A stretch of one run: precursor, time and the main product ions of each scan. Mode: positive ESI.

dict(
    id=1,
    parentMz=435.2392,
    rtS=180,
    peaks=[(140.0717,28),(159.0784,24),(185.0938,24),(186.0727,32),(197.1042,22),(203.1014,100),(211.1457,41),(231.0966,94),(244.1649,37),(245.1758,23),(325.1865,42),(341.1854,27),(358.2069,45),(396.2250,46)]
)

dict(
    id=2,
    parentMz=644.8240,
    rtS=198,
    peaks=[(169.0965,25),(175.1188,25),(186.0877,35),(214.1158,100),(285.1532,34),(316.1164,24),(400.1814,39),(430.1550,32),(501.2249,24),(512.2101,24),(529.2208,23),(602.3298,24),(628.2931,45),(642.8405,21)]
)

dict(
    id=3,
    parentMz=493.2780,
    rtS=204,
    peaks=[(84.0805,20),(86.0959,33),(120.0810,28),(165.0557,20),(182.0830,17),(187.1385,17),(249.1261,28),(250.1342,21),(277.1199,21),(279.1355,23),(290.1529,19),(465.2489,17),(491.2893,17),(493.2805,100)]
)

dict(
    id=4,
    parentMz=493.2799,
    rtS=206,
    peaks=[(120.0798,15),(129.1009,11),(155.0973,8),(182.0772,10),(187.1057,8),(201.1244,9),(263.1400,11),(265.0829,10),(293.1150,8),(301.1265,9),(357.6704,8),(453.2184,10),(464.2538,9),(493.2809,100)]
)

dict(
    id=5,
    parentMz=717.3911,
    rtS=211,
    peaks=[(120.0814,31),(169.0961,27),(185.1338,17),(219.1446,17),(226.1194,39),(228.0556,19),(245.1170,16),(257.1275,21),(272.1646,18),(340.1624,20),(439.2221,18),(488.2147,22),(505.2419,100),(506.2474,36)]
)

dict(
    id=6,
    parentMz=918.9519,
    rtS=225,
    peaks=[(65.9882,71),(283.1432,78),(354.1685,66),(522.2950,66),(524.7147,66),(534.3159,70),(543.2811,62),(551.2330,61),(628.3877,77),(754.8261,67),(791.4079,84),(792.4304,76),(814.4146,100),(915.4982,72)]
)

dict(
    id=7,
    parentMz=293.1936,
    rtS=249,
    peaks=[(157.0818,12),(175.0647,15),(189.0794,14),(193.1224,18),(194.0859,19),(211.1281,13),(212.0936,40),(213.0811,12),(230.1065,100),(231.1121,23),(239.0967,13),(248.1153,17),(252.1033,13),(257.1149,21)]
)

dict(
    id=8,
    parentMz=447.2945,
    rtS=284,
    peaks=[(136.0755,13),(159.0913,26),(190.1104,13),(203.1198,16),(205.0680,19),(211.1472,15),(213.1566,17),(231.0071,16),(327.2381,14),(347.2072,16),(351.9981,14),(394.2139,14),(440.3078,14),(447.2917,100)]
)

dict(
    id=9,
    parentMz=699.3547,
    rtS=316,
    peaks=[(106.0673,11),(109.0296,10),(160.0429,12),(169.0043,9),(259.1377,11),(275.2577,10),(285.3077,10),(291.0620,100),(377.2242,11),(409.1732,10),(417.1735,11),(431.2704,10),(569.1620,11),(614.9584,11)]
)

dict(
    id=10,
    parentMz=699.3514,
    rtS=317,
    peaks=[(183.0833,12),(208.1080,12),(280.9897,16),(285.1167,13),(291.0623,100),(291.1701,12),(292.0717,14),(310.2263,14),(431.1462,14),(431.2689,44),(439.3616,13),(446.8937,12),(465.2575,12),(505.2234,12)]
)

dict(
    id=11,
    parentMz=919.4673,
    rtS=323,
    peaks=[(95.0869,81),(303.1147,82),(309.2189,67),(371.1531,65),(401.2349,100),(421.3501,69),(451.9465,65),(540.3383,67),(560.3196,87),(589.4385,62),(615.3958,75),(623.1099,72),(784.8562,73),(829.1013,68)]
)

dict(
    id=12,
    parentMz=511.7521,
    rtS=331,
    peaks=[(161.1375,23),(203.1802,24),(215.1811,20),(279.0368,29),(280.0610,38),(335.0305,20),(481.0858,82),(482.0832,20),(491.2456,21),(491.7390,49),(499.0966,19),(500.2446,100),(500.7501,48),(501.2347,33)]
)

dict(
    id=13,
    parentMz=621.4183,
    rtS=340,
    peaks=[(109.0982,13),(183.1290,12),(187.1237,11),(289.1282,13),(303.2391,14),(378.2019,17),(383.2131,12),(423.2494,12),(445.1974,13),(454.1337,13),(507.2672,11),(558.8898,11),(594.4777,14),(621.4210,100)]
)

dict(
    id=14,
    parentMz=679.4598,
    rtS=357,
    peaks=[(109.1025,12),(123.1131,12),(161.0962,11),(175.1323,10),(216.1830,10),(226.1269,11),(261.0251,11),(387.1593,10),(390.2070,11),(436.2511,11),(444.1922,11),(447.0246,12),(521.1287,10),(679.4587,100)]
)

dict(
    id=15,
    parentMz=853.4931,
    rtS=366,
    peaks=[(120.0772,15),(149.0917,14),(183.1722,14),(187.0610,24),(197.0383,14),(201.1389,14),(296.2257,14),(310.1460,14),(334.2118,14),(405.3468,14),(437.1924,100),(438.1971,50),(727.2355,15),(832.7001,14)]
)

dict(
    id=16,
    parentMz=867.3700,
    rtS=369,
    peaks=[(335.8487,11),(344.1359,9),(385.0207,13),(437.1927,10),(448.5338,9),(453.1673,100),(454.1708,46),(455.1669,10),(455.8339,9),(513.2437,10),(523.2536,9),(527.2125,9),(559.2281,10),(704.3138,10)]
)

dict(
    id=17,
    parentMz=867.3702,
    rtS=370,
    peaks=[(199.1392,4),(263.9230,7),(438.2265,5),(453.1655,100),(453.2638,4),(454.1700,25),(455.1734,10),(456.1612,5),(540.7908,4),(557.0959,5),(622.9904,5),(624.7728,5),(684.0507,5),(827.3272,5)]
)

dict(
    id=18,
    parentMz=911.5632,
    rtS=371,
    peaks=[(192.2404,3),(239.0397,2),(269.1936,2),(277.7103,2),(363.7453,2),(371.3520,2),(378.0201,3),(437.1938,100),(438.1953,25),(438.3001,3),(439.1989,12),(577.2338,2)]
)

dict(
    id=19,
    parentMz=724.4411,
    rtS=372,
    peaks=[(150.0932,13),(204.1835,13),(292.0593,15),(292.2589,46),(310.2733,14),(340.2234,17),(365.2178,13),(437.1900,100),(438.1945,28),(439.1876,14),(453.1470,15),(473.2622,14),(572.2918,13),(582.8783,14)]
)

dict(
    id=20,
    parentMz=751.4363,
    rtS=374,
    peaks=[(119.0859,9),(124.9393,9),(182.0814,10),(210.8354,9),(293.2497,10),(320.2246,12),(331.0104,10),(368.9467,9),(437.1935,100),(437.2825,13),(438.1930,36),(439.3408,11),(551.8257,10),(655.3124,11)]
)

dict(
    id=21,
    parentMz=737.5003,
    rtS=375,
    peaks=[(86.1007,11),(249.8300,12),(322.2094,10),(335.1393,10),(371.0271,10),(419.2517,11),(433.9456,10),(437.1962,43),(438.2000,16),(443.1746,10),(493.3690,10),(625.0422,10),(735.7897,9),(737.4987,100)]
)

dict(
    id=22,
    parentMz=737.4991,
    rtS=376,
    peaks=[(104.1072,11),(233.9961,12),(267.0849,11),(297.2018,11),(305.2055,10),(385.8254,10),(455.2154,10),(481.0008,10),(499.0548,10),(636.2945,12),(657.0038,11),(659.0078,10),(709.4364,11),(737.5012,100)]
)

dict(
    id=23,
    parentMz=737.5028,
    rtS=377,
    peaks=[(86.0988,10),(104.1152,10),(114.0703,10),(128.1077,11),(184.0907,9),(237.1138,9),(281.0865,10),(295.1389,12),(295.8939,10),(481.2344,10),(555.2306,9),(569.0348,10),(729.3006,9),(737.5026,100)]
)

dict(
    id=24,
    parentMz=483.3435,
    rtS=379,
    peaks=[(82.9681,13),(95.0811,14),(135.0271,15),(155.0183,15),(184.0760,20),(219.1359,14),(226.2162,16),(262.0630,14),(299.2572,30),(300.2585,21),(343.4136,14),(372.2260,16),(461.2100,15),(483.3443,100)]
)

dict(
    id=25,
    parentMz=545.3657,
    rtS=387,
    peaks=[(121.0679,11),(137.0953,11),(151.1527,12),(161.0932,11),(184.0710,11),(191.1586,11),(241.0909,11),(243.2129,11),(305.0901,11),(316.0193,11),(423.1673,12),(447.2547,11),(508.2837,11),(545.3632,100)]
)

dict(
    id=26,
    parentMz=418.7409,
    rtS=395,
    peaks=[(104.1047,39),(142.9473,47),(159.0491,42),(240.0980,100),(250.1091,36),(266.2401,48),(270.7023,41),(271.1423,36),(280.1467,97),(289.1532,39),(300.1637,35),(319.1923,47),(337.2040,63),(355.2121,43)]
)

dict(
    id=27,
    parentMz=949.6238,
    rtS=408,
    peaks=[(104.1064,17),(182.9085,3),(184.0753,10),(378.9873,3),(409.2420,3),(478.3303,8),(496.2427,3),(496.3392,100),(497.3425,22),(499.5916,2),(515.8097,3),(518.3281,18),(519.3307,5),(534.2999,3)]
)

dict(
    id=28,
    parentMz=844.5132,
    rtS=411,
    peaks=[(86.0933,5),(103.0733,6),(104.1091,27),(147.0743,5),(193.0131,7),(356.2366,5),(459.2504,22),(506.1132,5),(518.3197,100),(518.3796,9),(519.3255,26),(520.3235,7),(534.3010,10),(721.6817,6)]
)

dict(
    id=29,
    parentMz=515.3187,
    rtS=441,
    peaks=[(115.0320,13),(123.0424,14),(153.9807,12),(158.8583,12),(164.9155,11),(209.1187,12),(256.7390,11),(291.1837,12),(301.1831,13),(315.1052,11),(340.2934,13),(365.1878,13),(448.2480,11),(515.3182,100)]
)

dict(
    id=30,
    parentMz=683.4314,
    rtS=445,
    peaks=[(98.9834,14),(133.0616,12),(163.1561,16),(164.9256,11),(189.0510,12),(308.1130,13),(318.7249,11),(341.2838,12),(353.2542,13),(366.0882,12),(374.2266,11),(501.2542,12),(571.3695,12),(683.4333,100)]
)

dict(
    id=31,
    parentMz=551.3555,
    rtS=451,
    peaks=[(161.1114,12),(182.0845,14),(184.0726,39),(202.1017,13),(275.1563,13),(284.0140,13),(284.1179,12),(345.1036,13),(419.1463,14),(488.3576,13),(491.2715,12),(493.3011,18),(494.2264,14),(551.3555,100)]
)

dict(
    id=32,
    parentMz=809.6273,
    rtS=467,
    peaks=[(179.0870,7),(184.0757,13),(194.1128,8),(338.2065,6),(350.0914,7),(351.2502,100),(352.2533,39),(366.2990,6),(471.6683,6),(477.3255,8),(481.2401,6),(481.3637,37),(482.3680,17),(752.4086,6)]
)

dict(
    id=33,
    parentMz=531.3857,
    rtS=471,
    peaks=[(119.1076,7),(142.9451,7),(164.9206,6),(187.1455,7),(189.0895,8),(211.1011,8),(216.1389,7),(238.1495,7),(246.2047,9),(294.3196,7),(369.1414,9),(385.9108,7),(462.7869,8),(531.3860,100)]
)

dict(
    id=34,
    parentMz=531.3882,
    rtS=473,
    peaks=[(103.0148,9),(119.0860,10),(145.0251,12),(149.0942,12),(164.9335,13),(165.0905,11),(187.1239,11),(251.1419,10),(289.1522,10),(295.1527,11),(305.1949,9),(316.1931,10),(444.2966,13),(531.3851,100)]
)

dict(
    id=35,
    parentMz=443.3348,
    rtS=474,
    peaks=[(95.0850,6),(115.9656,6),(121.0989,7),(147.1189,5),(150.1325,6),(175.1507,7),(183.1346,6),(185.0820,6),(210.9800,6),(226.1718,5),(241.1254,5),(256.2744,7),(441.2982,11),(443.3330,100)]
)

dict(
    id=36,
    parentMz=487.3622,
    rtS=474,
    peaks=[(82.0689,7),(101.1070,6),(125.0039,7),(125.0862,8),(164.9285,12),(165.1251,7),(180.0514,8),(185.0928,7),(187.0995,6),(299.2856,6),(321.2361,6),(367.1928,9),(484.2847,6),(487.3609,100)]
)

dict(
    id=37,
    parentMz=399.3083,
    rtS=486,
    peaks=[(109.0961,9),(111.0796,9),(111.1215,7),(134.1209,11),(175.0347,9),(196.1797,8),(219.1772,8),(231.0464,8),(252.1729,8),(265.8936,11),(346.1673,10),(383.2444,8),(397.2338,21),(399.3066,100)]
)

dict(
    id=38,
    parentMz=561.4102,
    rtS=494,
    peaks=[(87.0442,95),(108.0882,55),(117.0920,100),(266.1800,41),(289.1938,47),(291.2314,67),(305.2376,42),(323.2003,49),(336.2694,47),(479.3554,91),(489.2332,43),(501.3304,97),(502.3455,88),(549.8219,44)]
)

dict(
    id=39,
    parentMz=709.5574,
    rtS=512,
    peaks=[(163.0772,5),(273.1178,6),(283.1993,5),(350.2738,5),(351.2475,29),(351.2855,5),(353.2658,100),(354.2675,17),(354.3116,8),(357.1387,6),(379.2813,75),(379.3696,5),(380.2835,16),(707.4342,8)]
)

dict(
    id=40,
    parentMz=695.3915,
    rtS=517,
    peaks=[(184.0690,13),(185.0790,15),(261.0600,13),(303.0314,13),(333.2367,30),(333.2854,14),(339.2306,15),(359.2140,13),(412.2150,15),(601.1217,15),(635.3683,14),(693.3806,15),(693.4326,14),(695.3903,100)]
)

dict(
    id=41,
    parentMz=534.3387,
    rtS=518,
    peaks=[(222.1076,9),(272.2549,6),(308.1115,9),(351.1779,7),(366.1467,7),(367.2200,7),(422.2162,55),(423.2144,14),(451.8404,6),(475.3154,9),(478.2722,9),(497.2805,8),(509.2971,9),(534.3389,100)]
)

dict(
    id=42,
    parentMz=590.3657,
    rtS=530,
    peaks=[(174.1310,14),(184.0760,12),(216.1361,18),(234.1506,14),(245.1370,11),(262.1443,12),(280.1543,19),(281.1403,11),(419.2230,10),(478.2368,26),(530.3480,17),(531.3446,15),(588.3529,20),(590.3665,100)]
)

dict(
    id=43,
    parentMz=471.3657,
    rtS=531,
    peaks=[(111.0418,12),(142.9616,11),(146.0537,13),(251.0417,12),(275.1027,12),(290.0346,10),(307.1108,11),(335.2838,11),(363.1627,18),(371.9611,14),(403.2837,11),(425.3168,11),(425.3742,10),(471.3611,100)]
)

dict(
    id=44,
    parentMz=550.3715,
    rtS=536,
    peaks=[(89.0620,14),(181.1222,13),(203.1254,15),(213.0027,14),(229.1496,18),(258.8228,18),(275.1654,15),(279.1830,13),(319.1794,14),(371.1719,14),(378.2254,14),(392.2467,22),(434.2976,18),(550.3709,100)]
)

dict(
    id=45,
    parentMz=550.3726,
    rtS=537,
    peaks=[(123.1196,17),(145.0826,17),(225.0430,17),(258.1494,39),(276.1592,62),(336.1859,33),(355.0609,20),(357.2766,15),(364.1660,25),(378.2222,43),(392.2355,27),(417.2554,23),(548.3408,22),(550.3728,100)]
)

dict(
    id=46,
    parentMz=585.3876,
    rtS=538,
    peaks=[(136.0803,16),(205.1934,16),(260.1287,20),(281.1366,18),(312.1973,15),(330.1540,16),(354.3407,15),(364.3223,16),(388.2536,15),(421.2545,100),(422.2642,28),(423.2550,20),(493.5410,15),(585.3937,35)]
)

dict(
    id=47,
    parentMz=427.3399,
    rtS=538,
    peaks=[(121.0988,13),(121.1228,16),(124.0876,13),(137.0653,17),(139.1092,16),(171.1121,14),(191.1342,13),(213.0494,16),(213.1684,18),(227.1772,15),(317.2827,13),(324.3225,18),(325.3425,15),(427.3407,100)]
)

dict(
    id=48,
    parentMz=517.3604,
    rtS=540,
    peaks=[(174.1209,15),(193.0602,16),(248.1282,16),(275.1743,22),(294.1767,17),(303.1697,26),(344.1819,18),(404.2048,30),(405.2379,37),(456.3098,17),(458.3275,17),(461.3474,17),(515.3840,97),(517.3593,100)]
)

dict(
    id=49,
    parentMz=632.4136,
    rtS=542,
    peaks=[(179.1029,5),(335.2543,5),(348.1430,8),(387.1559,5),(460.2708,13),(520.2885,18),(570.3625,7),(572.3885,26),(573.3949,6),(575.3713,6),(576.3771,8),(629.4085,10),(630.3996,11),(632.4119,100)]
)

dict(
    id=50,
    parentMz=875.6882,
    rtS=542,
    peaks=[(138.9076,12),(171.0991,11),(268.8417,11),(324.1452,12),(368.6948,14),(446.3015,11),(449.3343,72),(450.3415,47),(467.3498,100),(468.3557,25),(491.2427,12),(603.5245,12),(616.9871,12),(873.5195,12)]
)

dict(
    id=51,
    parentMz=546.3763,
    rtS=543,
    peaks=[(132.1005,12),(140.0797,13),(225.0743,17),(276.1634,21),(290.0960,14),(331.6981,13),(377.1918,13),(416.2309,15),(434.2525,37),(435.2474,20),(437.2181,13),(489.3297,13),(543.2928,16),(546.3771,100)]
)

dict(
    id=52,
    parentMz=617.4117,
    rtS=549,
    peaks=[(239.0962,14),(283.1628,12),(298.1853,15),(313.1669,13),(320.2313,12),(359.1740,15),(400.2235,19),(417.2648,20),(445.2724,20),(505.2860,20),(555.4124,13),(557.3858,25),(615.4149,13),(617.4113,100)]
)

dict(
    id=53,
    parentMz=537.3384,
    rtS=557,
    peaks=[(149.0613,19),(191.1124,23),(193.0519,34),(207.1373,17),(236.1272,50),(237.1247,33),(254.1356,20),(419.3616,18),(425.2097,17),(477.3222,26),(535.2664,21),(535.3298,35),(535.3921,18),(537.3387,100)]
)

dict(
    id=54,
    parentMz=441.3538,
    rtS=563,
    peaks=[(125.0218,11),(149.0967,14),(167.0080,11),(168.0990,10),(231.0891,11),(241.1101,13),(249.1488,11),(252.2301,15),(268.2883,11),(281.2402,12),(327.2316,12),(347.1931,10),(391.0204,12),(441.3544,100)]
)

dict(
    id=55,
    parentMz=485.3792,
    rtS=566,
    peaks=[(66.0851,11),(123.0380,10),(126.0350,15),(179.0763,14),(184.0071,10),(291.8727,10),(307.2959,12),(324.2748,10),(429.0356,14),(433.2457,10),(439.2285,10),(459.3594,11),(483.4185,13),(485.3783,100)]
)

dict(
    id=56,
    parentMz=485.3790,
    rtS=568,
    peaks=[(95.0829,14),(129.0858,14),(158.9608,19),(181.0847,15),(193.0958,15),(193.1895,16),(255.9938,14),(266.1688,17),(281.1360,15),(325.2200,14),(347.2105,14),(415.1215,15),(483.3633,19),(485.3801,100)]
)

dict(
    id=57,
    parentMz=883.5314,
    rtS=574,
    peaks=[(283.0182,11),(305.9789,14),(357.2088,11),(430.2757,12),(471.2314,11),(472.2298,14),(529.2915,12),(563.2194,12),(582.2454,12),(627.5303,15),(639.3006,11),(676.3691,16),(719.1523,12),(883.5309,100)]
)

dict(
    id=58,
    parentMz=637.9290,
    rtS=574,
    peaks=[(87.0420,78),(117.0985,44),(165.0891,56),(200.1223,82),(203.1264,66),(211.0986,100),(229.1414,50),(233.1724,46),(284.1005,44),(634.4223,61),(635.3712,59),(635.4370,51),(636.4171,63),(637.9260,70)]
)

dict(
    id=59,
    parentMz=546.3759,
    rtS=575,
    peaks=[(137.0597,7),(167.0674,9),(183.0663,23),(258.1368,7),(265.1398,9),(377.1901,15),(432.2376,7),(434.2530,21),(435.2596,8),(437.2075,11),(543.4191,27),(544.3598,25),(544.4315,7),(546.3740,100)]
)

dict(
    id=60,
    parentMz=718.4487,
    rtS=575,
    peaks=[(91.0588,13),(117.0907,19),(175.1337,21),(237.1105,13),(292.1495,14),(306.1710,18),(389.2536,13),(416.2524,15),(439.9615,12),(601.3687,15),(657.4244,13),(658.4261,13),(716.4448,15),(718.4489,100)]
)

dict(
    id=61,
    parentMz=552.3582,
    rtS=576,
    peaks=[(157.1217,32),(167.0709,37),(183.0660,100),(185.0799,35),(211.0951,40),(221.0449,49),(227.0934,38),(239.0552,47),(438.2182,33),(439.2304,62),(489.3178,46),(550.3445,52),(550.6240,70),(552.3573,71)]
)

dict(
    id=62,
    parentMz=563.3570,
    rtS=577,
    peaks=[(179.0693,45),(197.0792,29),(198.0855,16),(207.1774,14),(310.3123,23),(391.2114,22),(393.2128,20),(409.2092,17),(451.2350,15),(503.3443,16),(504.3343,18),(504.3596,20),(561.3307,47),(563.3571,100)]
)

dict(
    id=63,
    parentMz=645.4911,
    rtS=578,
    peaks=[(159.0789,13),(193.0823,15),(205.0826,20),(241.1049,32),(249.0763,18),(267.0876,13),(277.1448,16),(283.1536,13),(323.0593,13),(353.2194,15),(456.2913,15),(589.3733,16),(643.6617,14),(645.4927,100)]
)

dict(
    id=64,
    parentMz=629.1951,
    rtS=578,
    peaks=[(225.0412,67),(225.1090,44),(248.1288,58),(266.1401,95),(284.1504,69),(285.0075,51),(293.1722,67),(355.0713,100),(371.1024,51),(372.2446,36),(460.2677,34),(463.3045,53),(464.3110,63),(569.4251,65)]
)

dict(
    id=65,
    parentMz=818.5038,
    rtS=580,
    peaks=[(115.0895,14),(183.1345,18),(184.0761,55),(239.0923,15),(245.1248,16),(257.1135,17),(258.1712,14),(314.1772,21),(332.1827,20),(353.2414,14),(757.5178,15),(814.5333,18),(816.4766,18),(818.5042,100)]
)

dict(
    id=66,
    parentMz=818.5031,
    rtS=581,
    peaks=[(125.0015,11),(184.0701,26),(242.0706,9),(295.2342,10),(332.1917,17),(343.1743,11),(350.2036,17),(357.1487,10),(413.2975,14),(575.4208,10),(663.4744,10),(758.4791,11),(816.4940,11),(818.4997,100)]
)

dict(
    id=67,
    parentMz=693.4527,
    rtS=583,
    peaks=[(185.1518,8),(189.1144,7),(211.0947,18),(216.0830,10),(227.1258,11),(355.2645,10),(356.2642,9),(437.2176,9),(438.2126,13),(505.3494,20),(506.3536,13),(691.4568,15),(691.5079,11),(693.4525,100)]
)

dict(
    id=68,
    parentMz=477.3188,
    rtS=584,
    peaks=[(153.0546,21),(192.1084,7),(193.0408,8),(209.1131,7),(213.1873,7),(253.0702,7),(258.1838,7),(363.1889,11),(365.1918,35),(366.1940,10),(367.1999,7),(433.2874,7),(475.4195,7),(477.3197,100)]
)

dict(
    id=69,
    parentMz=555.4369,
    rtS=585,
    peaks=[(181.1212,59),(209.1397,20),(216.1016,18),(234.1142,45),(235.1055,17),(236.1281,100),(237.1312,30),(254.1375,20),(334.1336,28),(386.2267,20),(441.2808,28),(446.2521,88),(498.3567,21),(553.4061,17)]
)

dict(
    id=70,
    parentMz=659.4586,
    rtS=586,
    peaks=[(87.0458,19),(136.0688,20),(166.1305,21),(175.0770,17),(246.1542,23),(261.1741,25),(313.1889,21),(577.4595,43),(578.4592,19),(598.4170,20),(599.4424,66),(602.4052,25),(657.3752,30),(659.4622,100)]
)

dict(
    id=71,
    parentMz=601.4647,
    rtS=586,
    peaks=[(177.1214,12),(203.1315,9),(216.1158,12),(249.0170,10),(306.2935,11),(373.1784,12),(486.2685,10),(487.3167,9),(519.4238,9),(523.1773,10),(535.1899,10),(582.4909,10),(598.4598,9),(601.4679,100)]
)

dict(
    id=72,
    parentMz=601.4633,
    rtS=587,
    peaks=[(97.1037,14),(99.0784,15),(115.9676,15),(154.0965,16),(165.1069,21),(203.0264,16),(213.2001,17),(252.9657,15),(295.1505,15),(348.0411,16),(402.2428,14),(522.4583,19),(552.2692,14),(601.4647,100)]
)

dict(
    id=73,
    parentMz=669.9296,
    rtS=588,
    peaks=[(87.0449,29),(203.1287,35),(224.1014,22),(229.1429,30),(261.1685,46),(280.1500,27),(340.1732,22),(415.2379,32),(416.2446,22),(475.2808,30),(483.3587,21),(568.4247,41),(667.4862,36),(669.9314,100)]
)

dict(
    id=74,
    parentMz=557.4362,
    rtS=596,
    peaks=[(165.1147,10),(206.1230,9),(234.1114,12),(252.1224,11),(318.2003,10),(386.2314,21),(392.2780,9),(413.2687,11),(433.3532,9),(443.2874,14),(498.3508,18),(554.8700,9),(555.4106,25),(557.4360,100)]
)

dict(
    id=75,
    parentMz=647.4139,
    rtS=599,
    peaks=[(208.0275,14),(211.0835,14),(221.1226,16),(235.1350,28),(251.1634,14),(263.1269,28),(281.1385,23),(302.2358,15),(535.2773,14),(587.3899,14),(644.4030,14),(644.4584,16),(645.4360,22),(647.4152,100)]
)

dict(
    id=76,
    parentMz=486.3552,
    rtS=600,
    peaks=[(131.0854,15),(163.0747,12),(181.0899,15),(221.9636,17),(228.2416,17),(237.1592,13),(262.0992,20),(275.0695,14),(284.2608,14),(374.2283,32),(375.2307,12),(404.2899,14),(431.3659,15),(486.3535,100)]
)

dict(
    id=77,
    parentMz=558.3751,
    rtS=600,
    peaks=[(121.0635,28),(180.0988,27),(195.0635,29),(213.0721,27),(241.0707,28),(279.1130,27),(386.2284,44),(386.2693,30),(402.0786,27),(413.2683,32),(446.2501,54),(447.2879,28),(498.3513,47),(558.3734,100)]
)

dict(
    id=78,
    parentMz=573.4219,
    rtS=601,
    peaks=[(177.0870,22),(193.1187,9),(202.1187,14),(221.1146,9),(247.1029,17),(249.1441,10),(331.2350,17),(332.2243,11),(349.1765,9),(359.2249,15),(460.2655,12),(461.2915,18),(463.3038,14),(573.4218,100)]
)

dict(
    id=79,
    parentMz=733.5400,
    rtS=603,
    peaks=[(87.0698,14),(89.0620,12),(98.0974,12),(146.1066,12),(179.1373,13),(184.0728,100),(221.1473,12),(277.1045,13),(324.8941,12),(325.2776,13),(333.1474,14),(354.9804,12),(672.4474,12),(733.5437,76)]
)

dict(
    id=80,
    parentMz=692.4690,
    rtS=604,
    peaks=[(348.1815,18),(456.1645,12),(476.3327,16),(498.3377,12),(580.3363,16),(609.3906,12),(611.5123,13),(632.4500,26),(632.5423,13),(633.4465,24),(689.5214,71),(690.4381,13),(690.5198,32),(692.4666,100)]
)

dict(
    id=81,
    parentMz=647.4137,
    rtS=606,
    peaks=[(184.8895,10),(193.9251,9),(220.1460,8),(264.9604,9),(299.1464,8),(313.2828,9),(385.1060,9),(419.1854,8),(475.2591,11),(538.3391,15),(594.4090,8),(630.6588,9),(645.4938,100),(647.4116,51)]
)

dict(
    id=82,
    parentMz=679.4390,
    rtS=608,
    peaks=[(239.0932,26),(313.1678,22),(421.2813,17),(423.2942,21),(477.3103,19),(495.2661,24),(551.3275,36),(577.4647,36),(608.3929,26),(617.4020,19),(619.4110,19),(663.4438,19),(677.4197,47),(679.4399,100)]
)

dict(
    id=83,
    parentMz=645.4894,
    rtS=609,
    peaks=[(98.0130,10),(115.0705,10),(143.1070,12),(171.0681,12),(177.1148,12),(203.0636,10),(253.1022,11),(260.1491,10),(313.1151,10),(413.2779,10),(583.2972,10),(609.2110,10),(643.4874,16),(645.4869,100)]
)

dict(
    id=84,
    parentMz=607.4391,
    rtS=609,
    peaks=[(87.0459,24),(95.0851,26),(137.1306,25),(190.0860,27),(209.1477,26),(217.1229,50),(250.1822,26),(258.1459,38),(276.1600,66),(322.1646,100),(364.2504,26),(434.2910,38),(494.3059,56),(607.4414,88)]
)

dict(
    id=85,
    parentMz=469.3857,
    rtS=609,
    peaks=[(113.0938,6),(116.9439,7),(151.1499,8),(233.0635,9),(255.8705,8),(272.9970,6),(296.8216,7),(324.1893,6),(331.3365,6),(359.3428,6),(403.1849,7),(429.1720,6),(431.3120,6),(469.3892,100)]
)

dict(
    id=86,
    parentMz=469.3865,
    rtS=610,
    peaks=[(162.9966,5),(172.9713,5),(179.0712,5),(216.1216,5),(233.2152,6),(318.2716,6),(362.7951,6),(428.2747,7),(429.3285,6),(435.3506,5),(450.4016,6),(467.2369,6),(467.3658,7),(469.3865,100)]
)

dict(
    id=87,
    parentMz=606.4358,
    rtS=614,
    peaks=[(235.1337,7),(245.1206,7),(276.1585,31),(277.1631,8),(280.1534,5),(304.1535,20),(322.1643,100),(323.1681,26),(388.2780,5),(434.2912,21),(435.2922,8),(546.4103,13),(603.4573,5),(606.4335,9)]
)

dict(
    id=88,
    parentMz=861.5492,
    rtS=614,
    peaks=[(415.1732,91),(416.1783,18),(471.2350,45),(472.2428,25),(527.2987,100),(528.2993,36),(563.2257,17),(581.2360,29),(582.2433,23),(620.2927,16),(637.2978,19),(675.3486,22),(731.4078,24),(861.5495,26)]
)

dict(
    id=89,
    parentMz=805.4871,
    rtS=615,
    peaks=[(323.1806,15),(415.1742,100),(416.1760,19),(418.1824,12),(471.2361,35),(472.2388,38),(527.2977,52),(528.3075,25),(529.3076,11),(563.2223,13),(581.2338,33),(583.3568,18),(619.2909,14),(731.4208,20)]
)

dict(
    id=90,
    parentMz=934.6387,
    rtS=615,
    peaks=[(219.1738,51),(415.1721,40),(471.2336,58),(527.2980,74),(581.2335,86),(582.2380,29),(584.3616,27),(619.2773,28),(637.3013,39),(638.3104,38),(693.3551,100),(694.3617,33),(731.4163,43),(749.4182,81)]
)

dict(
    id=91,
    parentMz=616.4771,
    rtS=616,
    peaks=[(184.8979,19),(213.0793,20),(223.0579,23),(233.0659,28),(251.0783,19),(283.1159,25),(295.1757,24),(305.1421,21),(327.0939,20),(349.1281,20),(371.2521,19),(594.3947,19),(613.4539,20),(616.4805,100)]
)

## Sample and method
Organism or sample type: Mus musculus
Acquired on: maXis
Preparation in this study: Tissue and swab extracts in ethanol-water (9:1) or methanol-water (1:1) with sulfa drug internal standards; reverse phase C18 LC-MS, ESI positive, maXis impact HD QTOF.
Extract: ethanol-water (9:1)
Health: healthy
Sex: female
Method: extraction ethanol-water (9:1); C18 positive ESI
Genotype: specific pathogen free
Project: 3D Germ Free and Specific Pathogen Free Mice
